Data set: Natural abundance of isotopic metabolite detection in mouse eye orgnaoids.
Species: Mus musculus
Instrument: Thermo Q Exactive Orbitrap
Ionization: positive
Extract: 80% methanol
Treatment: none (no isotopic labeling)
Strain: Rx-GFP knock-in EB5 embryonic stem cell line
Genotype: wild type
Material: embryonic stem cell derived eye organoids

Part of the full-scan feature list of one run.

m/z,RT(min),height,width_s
284.009,9.60,8.5e4,16
186.988,9.62,1.1e6,16
702.972,9.62,7.6e5,42
626.035,9.62,5.0e5,26
62.982,9.62,4.1e5,34
146.013,9.62,2.7e5,37
173.078,9.62,2.7e5,76
813.995,9.62,2.2e5,47
564.005,9.62,2.2e5,32
134.997,9.62,1.5e5,13
609.489,9.62,1.3e5,15
472.997,9.62,1.2e5,26
434.984,9.62,1.1e5,27
598.990,9.62,1.1e5,24
132.003,9.62,1.1e5,63
146.014,9.65,2.1e5,31
462.030,9.68,9.3e5,31
720.514,9.68,4.9e5,52
790.040,9.68,3.1e5,24
175.045,9.68,2.7e5,29
872.041,9.68,2.3e5,23
313.998,9.68,1.5e5,19
728.009,9.68,1.4e5,19
182.964,9.68,1.2e5,8
105.022,9.68,1.2e5,32
399.999,9.70,4.9e5,29
646.007,9.70,2.4e5,29
749.530,9.73,3.6e5,26
146.025,9.73,2.3e5,8
105.030,9.73,1.0e5,32
191.097,9.73,8.5e4,13
317.996,9.76,9.7e5,31
790.531,9.76,5.0e5,11
831.533,9.76,3.6e5,29
268.949,9.76,1.4e5,23
380.027,9.79,1.1e6,31
235.994,9.79,9.3e5,31
266.983,9.79,3.6e5,18
872.534,9.79,2.4e5,21
463.033,9.79,1.0e5,11
